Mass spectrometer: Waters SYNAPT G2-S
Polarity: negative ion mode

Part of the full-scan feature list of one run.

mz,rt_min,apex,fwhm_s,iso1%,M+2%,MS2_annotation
165.039,0.76,2.3e4,12,-,-,
131.034,0.76,1.1e4,20,-,-,
260.870,0.76,5.3e3,12,-,-,
124.991,0.76,4.3e3,12,-,-,
173.008,0.84,5.4e4,17,-,-,
254.978,0.84,5.0e4,13,-,-,
124.007,0.84,1.7e4,17,-,-,
129.019,0.84,1.5e4,32,-,-,
175.023,0.84,1.2e4,13,-,-,
190.016,0.84,2.4e3,13,-,-,
115.003,0.84,2.0e3,13,-,-,
216.907,0.90,4.4e4,17,-,-,
336.855,0.90,8.7e3,17,-,-,
205.033,0.90,6.1e3,17,-,-,
173.985,0.90,5.4e3,15,-,-,
194.926,0.90,4.7e3,13,-,-,
232.880,0.90,4.4e3,17,-,-,
218.903,0.90,4.1e3,17,-,-,
142.050,0.90,3.7e3,17,-,-,
456.800,0.90,3.3e3,17,-,-,
352.826,0.90,3.1e3,12,-,-,
358.835,0.90,2.9e3,12,-,-,
379.965,0.90,2.2e3,20,-,-,
191.018,0.98,3.9e5,25,5,1,
111.008,0.98,1.7e5,25,-,-,
310.964,0.98,2.2e4,20,8,6,
430.911,0.98,6.7e3,12,-,-,
188.985,0.98,5.5e3,12,-,-,
348.919,0.98,5.0e3,20,-,-,
452.892,0.98,3.8e3,20,-,-,
468.865,0.98,2.2e3,17,-,-,
363.873,0.98,2.0e3,17,-,-,
405.021,1.04,3.8e4,17,12,-,
332.946,1.04,1.4e4,17,-,-,
427.002,1.04,1.3e4,17,13,-,
442.975,1.04,5.6e3,17,-,-,
524.968,1.04,4.7e3,17,-,-,
448.983,1.04,4.6e3,17,-,-,
347.941,1.04,3.6e3,15,-,-,
420.993,1.04,3.6e3,17,-,-,
130.998,1.04,3.4e3,25,-,-,
464.956,1.04,2.6e3,17,-,-,
457.930,1.04,2.3e3,17,-,-,
354.927,1.04,1.9e3,20,-,-,
148.039,1.10,4.7e3,20,-,-,
441.997,1.10,4.0e3,15,-,-,
387.011,1.10,3.4e3,15,-,-,
167.034,1.10,3.2e3,24,-,-,
227.995,1.18,8.2e4,20,8,4,C8H6NO5S-
128.035,1.18,5.4e3,16,-,-,
249.004,1.18,5.1e3,16,-,-,
220.973,1.18,2.8e3,16,-,-,
188.055,1.18,1.9e3,25,-,-,
222.989,1.24,8.0e4,16,-,-,
189.039,1.24,9.0e3,16,-,-,
204.979,1.24,8.2e3,16,-,-,
176.979,1.24,6.7e3,16,-,-,
302.047,1.24,5.1e3,20,-,-,
218.994,1.24,4.7e3,16,-,-,
240.049,1.24,4.6e3,13,-,-,
338.082,1.24,4.2e3,33,25,-,
342.038,1.24,4.2e3,16,-,-,
365.128,1.24,3.6e3,25,22,-,
342.936,1.24,3.0e3,13,-,-,
224.985,1.24,2.9e3,16,-,-,
180.065,1.24,2.8e3,16,11,-,
260.020,1.32,6.8e4,16,9,-,
282.001,1.32,2.1e4,16,-,-,
263.019,1.32,1.5e4,16,12,-,
147.029,1.32,1.3e4,16,-,-,
214.015,1.32,7.9e3,16,-,-,
190.963,1.32,4.5e3,16,-,-,
225.060,1.32,3.4e3,13,-,-,
117.019,1.32,2.9e3,16,-,-,
297.974,1.32,2.5e3,13,-,-,
379.965,1.32,2.3e3,16,-,-,
192.979,1.38,1.9e4,16,6,-,
197.066,1.38,5.0e3,16,-,-,
168.028,1.38,3.7e3,23,10,-,
191.000,1.38,3.0e3,16,-,-,
245.111,1.38,1.9e3,16,-,-,
232.025,1.45,7.3e3,15,-,-,
328.039,1.45,6.5e3,12,-,-,
188.984,1.45,6.2e3,15,-,-,
233.999,1.45,4.3e3,20,-,-,
161.044,1.45,3.4e3,15,-,-,
216.031,1.45,2.3e3,12,-,-,
324.066,1.51,2.6e4,16,13,-,
188.000,1.51,1.5e4,12,-,-,
198.039,1.51,4.5e3,20,-,-,
167.033,1.51,4.5e3,16,-,-,
280.024,1.51,2.5e3,16,-,-,
197.043,1.57,2.9e4,12,-,-,
182.043,1.57,1.8e4,23,10,-,
180.051,1.57,1.2e4,15,-,-,
138.055,1.57,1.2e4,15,-,-,
142.050,1.57,1.0e4,15,-,-,
144.065,1.57,4.7e3,15,-,-,
163.060,1.57,3.5e3,15,-,-,
265.028,1.57,2.7e3,16,-,-,
285.056,1.65,2.9e4,16,13,-,
215.101,1.65,2.3e4,16,11,-,
319.061,1.65,1.9e4,16,-,-,
307.038,1.65,1.4e4,25,-,-,
341.042,1.65,3.3e3,20,-,-,
173.091,1.65,2.8e3,16,-,-,
181.034,1.71,8.3e4,16,-,-,
383.111,1.71,4.2e4,13,15,-,
177.021,1.71,2.9e4,12,-,-,
138.030,1.71,4.9e3,28,-,-,
205.033,1.71,3.4e3,21,-,-,
219.075,1.71,3.2e3,21,-,-,
218.994,1.79,2.2e4,29,10,-,
315.066,1.79,5.8e3,17,-,-,
141.018,1.79,5.5e3,20,-,-,
299.029,1.79,2.6e3,20,-,-,
198.074,1.79,2.1e3,37,-,-,
227.994,1.84,4.9e5,20,8,3,
165.040,1.84,7.3e4,13,-,-,
273.998,1.84,2.5e4,20,-,-,
197.043,1.84,2.0e4,17,-,-,
365.011,1.84,1.1e4,28,-,-,
264.049,1.84,7.4e3,17,-,-,
246.004,1.84,5.2e3,20,-,-,
243.989,1.84,5.1e3,25,-,-,
291.013,1.84,3.6e3,20,-,-,
161.044,1.84,3.3e3,29,-,-,
270.105,1.84,2.4e3,17,-,-,
188.984,1.92,3.7e5,12,-,-,
230.010,1.92,2.2e5,12,8,-,
206.994,1.92,1.3e5,12,-,-,
258.004,1.92,1.2e5,15,9,5,
233.009,1.92,6.5e4,15,10,4,
150.055,1.92,2.8e4,15,-,-,
310.110,1.92,2.4e4,17,-,-,
137.023,1.92,2.1e4,15,-,-,
220.973,1.92,1.5e4,20,-,-,
359.048,1.92,7.9e3,17,-,-,
241.973,1.92,7.3e3,12,-,-,
178.049,1.92,5.8e3,29,-,-,
276.997,1.92,5.1e3,12,-,-,
249.059,1.92,5.0e3,20,-,-,
191.054,1.92,4.8e3,20,-,-,
153.054,1.92,4.3e3,24,-,-,
124.040,1.92,3.6e3,15,-,-,
355.080,1.92,2.2e3,20,-,-,
195.050,1.98,2.3e5,17,-,-,
278.066,1.98,6.6e4,12,-,-,
148.039,1.98,3.7e4,20,18,-,
260.019,1.98,3.4e4,17,-,-,
393.095,1.98,2.8e4,12,-,-,
377.137,1.98,2.6e4,17,-,-,
167.033,1.98,2.5e4,17,-,-,
303.067,1.98,2.2e4,12,-,-,
232.973,1.98,1.0e4,17,-,-,
357.075,1.98,7.4e3,20,16,-,
249.004,1.98,5.7e3,20,-,-,
300.047,1.98,5.6e3,20,-,-,
131.034,1.98,4.8e3,12,-,-,
147.065,1.98,4.8e3,20,-,-,
379.153,1.98,4.8e3,42,-,-,
153.018,1.98,4.6e3,17,-,-,
147.031,1.98,4.6e3,20,-,-,
288.049,1.98,3.3e3,29,-,-,
301.051,1.98,2.0e3,24,-,-,
231.084,1.98,1.9e3,24,-,-,
242.009,2.04,3.0e5,12,-,-,
246.988,2.04,1.7e5,12,8,4,
324.066,2.04,1.5e5,16,-,-,
261.003,2.04,6.4e4,20,9,4,
279.094,2.04,2.3e4,12,-,-,
363.158,2.04,1.9e4,17,19,-,
162.054,2.04,1.5e4,20,-,-,
343.060,2.04,1.0e4,12,-,-,
160.039,2.04,1.0e4,16,-,-,
227.101,2.04,8.5e3,12,-,-,
123.044,2.04,7.7e3,16,-,-,
267.093,2.04,7.4e3,24,-,-,
415.115,2.04,7.3e3,24,-,-,
145.060,2.04,6.8e3,20,-,-,
179.055,2.04,6.1e3,16,-,-,
282.985,2.04,5.4e3,16,-,-,
152.010,2.04,5.0e3,20,-,-,
272.019,2.04,4.3e3,20,-,-,
277.034,2.04,4.0e3,16,-,-,
329.080,2.04,3.5e3,16,-,-,
270.004,2.04,3.2e3,20,-,-,
189.075,2.04,3.2e3,24,-,-,
286.033,2.04,2.6e3,29,-,-,
343.096,2.04,2.5e3,16,-,-,
401.100,2.04,2.5e3,16,-,-,
356.091,2.04,2.4e3,33,-,-,
274.034,2.04,2.3e3,17,-,-,
543.121,2.04,2.0e3,16,-,-,
204.979,2.12,1.9e5,12,-,-,C6H5O6S-
305.028,2.12,1.4e5,13,-,-,
375.122,2.12,6.4e4,17,19,-,
230.994,2.12,4.6e4,20,-,-,
194.044,2.12,4.2e4,12,-,-,
125.023,2.12,2.2e4,12,-,-,
144.044,2.12,2.1e4,17,-,-,
202.999,2.12,1.7e4,29,-,-,
399.084,2.12,1.2e4,17,-,-,
181.049,2.12,1.1e4,17,-,-,
229.116,2.12,1.0e4,32,-,-,
157.049,2.12,1.0e4,20,-,-,
247.025,2.12,8.9e3,20,-,-,
187.005,2.12,8.6e3,24,-,-,
145.049,2.12,6.9e3,20,-,-,
417.167,2.12,6.7e3,20,26,-,
162.021,2.12,6.6e3,29,13,-,
100.004,2.12,6.5e3,32,-,-,
397.104,2.12,6.0e3,22,-,-,
128.034,2.12,5.9e3,17,-,-,
217.015,2.12,4.8e3,13,-,-,
301.124,2.12,4.2e3,17,-,-,
368.091,2.12,4.1e3,16,-,-,
234.989,2.12,2.5e3,25,-,-,
123.008,2.12,2.2e3,24,-,-,
143.070,2.12,2.2e3,17,-,-,
413.100,2.12,2.1e3,36,-,-,
163.039,2.12,2.0e3,25,-,-,
188.984,2.18,1.4e6,12,5,3,C6H5O5S-
109.029,2.18,1.9e5,20,-,-,
330.023,2.18,8.2e4,13,-,-,
303.013,2.18,5.0e4,17,-,-,
300.013,2.18,4.5e4,13,-,-,
223.058,2.18,3.1e4,17,-,-,
211.058,2.18,1.9e4,17,-,-,
151.039,2.18,1.8e4,17,-,-,
304.081,2.18,1.8e4,17,-,-,
317.028,2.18,1.3e4,25,-,-,
137.059,2.18,5.2e3,17,-,-,
149.059,2.18,4.9e3,17,-,-,
228.084,2.18,4.6e3,29,-,-,
108.021,2.18,4.0e3,32,-,-,
347.092,2.18,3.6e3,17,-,-,
261.084,2.18,3.3e3,25,-,-,
225.074,2.18,3.3e3,20,-,-,
292.081,2.18,3.0e3,24,-,-,
293.119,2.18,2.9e3,20,-,-,
401.137,2.18,2.9e3,22,-,-,
387.121,2.18,2.3e3,20,-,-,
273.003,2.27,1.9e5,17,-,-,
275.018,2.27,1.2e5,17,10,-,
258.988,2.27,6.2e4,17,9,-,
193.048,2.27,4.4e4,17,-,-,
179.033,2.27,1.7e4,17,-,-,
135.044,2.27,6.7e3,17,-,-,
134.036,2.27,6.2e3,20,-,-,
443.182,2.27,6.2e3,32,22,-,
209.042,2.27,5.8e3,25,-,-,
341.080,2.27,5.5e3,29,-,-,
195.064,2.27,4.8e3,17,-,-,
317.082,2.27,4.2e3,20,-,-,
291.049,2.27,4.1e3,17,-,-,
229.014,2.27,3.7e3,13,-,-,
173.080,2.27,3.6e3,12,-,-,
291.013,2.27,3.6e3,17,-,-,
303.139,2.27,3.1e3,20,-,-,
307.117,2.27,2.4e3,25,-,-,
361.143,2.32,1.4e5,25,16,-,
245.009,2.32,8.5e4,17,-,-,
415.152,2.32,5.0e4,17,20,-,
371.091,2.32,3.5e4,17,17,-,
405.204,2.32,2.3e4,20,17,-,
369.075,2.32,1.4e4,20,-,-,
255.085,2.32,7.8e3,16,-,-,
357.112,2.32,7.3e3,29,22,-,
383.090,2.32,7.1e3,17,-,-,
252.084,2.32,6.7e3,37,-,-,
393.072,2.32,6.1e3,32,-,-,
165.054,2.32,4.3e3,20,-,-,
429.128,2.32,3.7e3,20,-,-,
399.121,2.32,3.0e3,20,-,-,
261.130,2.32,2.8e3,20,-,-,
355.097,2.32,2.8e3,20,-,-,
203.090,2.32,2.2e3,36,-,-,
331.134,2.32,2.2e3,29,-,-,
391.056,2.32,2.0e3,29,-,-,
212.001,2.41,6.3e6,16,-,-,
263.100,2.41,1.1e6,12,-,-,C11H16N2NaO4-
215.000,2.41,3.3e4,12,-,-,
234.078,2.41,5.4e3,32,-,-,
242.993,2.41,3.7e3,25,-,-,
120.045,2.41,2.3e3,37,-,-,
178.050,2.47,2.6e6,12,-,-,C9H8NO3-
145.061,2.47,2.8e5,12,4,-,
383.037,2.47,4.3e4,16,17,-,
242.010,2.47,2.7e4,20,-,-,
250.069,2.47,2.4e4,25,-,-,
175.023,2.47,2.0e4,69,7,-,
322.088,2.47,1.6e4,20,-,-,
289.034,2.47,1.3e4,20,-,-,
217.105,2.47,8.8e3,20,-,-,
128.035,2.47,7.6e3,12,-,-,
361.107,2.47,4.6e3,29,-,-,
287.019,2.52,1.1e6,16,-,-,
241.116,2.52,8.9e4,16,-,-,
207.064,2.52,5.9e4,24,-,-,
373.107,2.52,5.0e4,12,17,-,
401.174,2.52,2.0e4,20,21,-,
359.128,2.52,1.5e4,37,19,-,
399.158,2.52,1.1e4,29,21,-,
367.097,2.52,9.9e3,29,-,-,
335.129,2.52,6.4e3,20,-,-,
181.049,2.52,5.6e3,16,-,-,
197.080,2.52,4.7e3,20,-,-,
239.089,2.52,4.6e3,20,-,-,
301.034,2.52,3.4e3,24,-,-,
153.091,2.52,3.3e3,24,-,-,
219.062,2.52,2.8e3,12,-,-,
230.010,2.61,7.2e4,17,-,-,
343.134,2.61,3.8e4,13,16,-,
259.115,2.61,3.2e4,17,-,-,
403.190,2.61,2.1e4,17,-,-,
150.055,2.61,9.6e3,12,-,-,
281.097,2.61,9.3e3,17,-,-,
347.165,2.61,8.1e3,12,-,-,
445.198,2.61,6.5e3,42,-,-,
415.024,2.61,3.1e3,17,-,-,
285.130,2.61,2.0e3,32,-,-,
193.034,2.66,3.1e4,17,-,-,
259.025,2.66,2.6e4,17,-,-,
215.090,2.66,8.8e3,17,-,-,
455.146,2.66,5.3e3,17,-,-,
257.009,2.66,5.1e3,17,-,-,
131.035,2.66,3.0e3,17,-,-,
179.070,2.66,2.4e3,17,-,-,
237.072,2.66,2.3e3,13,-,-,
177.054,2.66,2.1e3,25,-,-,
335.148,2.66,2.0e3,37,-,-,
345.150,2.74,1.9e5,13,16,-,
245.046,2.74,1.3e5,25,-,-,C10H13O5S-
201.111,2.74,3.4e4,20,-,-,C10H17O4-
164.071,2.74,1.1e4,17,-,-,
387.159,2.74,1.1e4,20,-,-,
341.118,2.74,8.6e3,12,-,-,
172.097,2.74,8.3e3,17,-,-,
213.074,2.74,5.7e3,12,-,-,
415.153,2.74,5.0e3,22,-,-,
130.087,2.74,4.5e3,17,-,-,
199.096,2.74,4.3e3,32,-,-,
347.129,2.74,3.2e3,34,-,-,
203.000,2.80,7.2e5,13,6,3,C7H7O5S-
350.082,2.80,7.5e4,17,-,-,
123.045,2.80,7.1e4,17,-,-,
157.086,2.80,1.2e4,25,-,-,
447.214,2.80,8.3e3,20,-,-,
151.039,2.80,7.6e3,25,-,-,
419.183,2.80,5.0e3,25,-,-,
421.164,2.80,3.8e3,37,-,-,
349.144,2.80,3.8e3,29,-,-,
363.124,2.80,3.2e3,12,-,-,
308.113,2.80,3.2e3,29,-,-,
187.095,2.88,1.1e5,20,-,-,
187.006,2.94,6.6e6,17,11,-,
107.049,2.94,6.4e5,17,-,-,C7H7O-
113.024,2.94,2.4e4,54,6,-,
616.198,2.94,1.1e4,12,-,-,
489.200,2.94,1.0e4,28,-,-,
637.175,2.94,2.7e3,12,-,-,
217.015,3.00,1.1e4,20,-,-,
495.212,3.00,7.9e3,32,25,-,
273.003,3.00,7.4e3,12,-,-,
225.074,3.00,3.5e3,28,-,-,
316.958,3.00,2.2e3,24,-,-,
557.046,3.08,4.6e3,13,-,-,
227.126,3.08,3.7e3,20,-,-,
173.080,3.08,3.6e3,28,-,-,
195.062,3.08,2.2e3,20,-,-,
221.078,3.08,1.9e3,33,-,-,
403.188,3.14,2.8e4,17,-,-,
447.213,3.14,1.6e4,17,20,-,
375.122,3.14,1.1e4,28,-,-,
401.135,3.14,8.0e3,17,22,-,
343.133,3.14,7.3e3,21,-,-,
325.087,3.14,5.8e3,24,-,-,
368.074,3.14,5.5e3,49,-,-,
335.129,3.14,2.8e3,21,-,-,
257.136,3.14,2.6e3,12,-,-,
233.009,3.14,2.1e3,17,-,-,
401.173,3.22,6.1e4,17,19,-,
427.188,3.22,4.5e4,17,21,-,
431.218,3.22,1.5e4,17,19,-,
429.203,3.22,9.6e3,37,24,-,
459.140,3.22,4.6e3,20,-,-,
469.158,3.22,4.0e3,17,-,-,
165.054,3.22,3.3e3,17,-,-,
263.099,3.22,3.1e3,33,18,-,
495.173,3.22,2.9e3,17,21,-,
211.999,3.28,1.1e4,12,-,-,
397.104,3.28,4.1e3,40,-,-,
397.142,3.28,4.1e3,25,-,-,
333.132,3.28,3.8e3,40,-,-,
497.227,3.28,3.4e3,28,30,-,
349.144,3.28,3.0e3,17,-,-,
491.144,3.28,2.7e3,21,-,-,
178.049,3.28,2.6e3,45,13,-,
289.033,3.28,2.1e3,25,-,-,
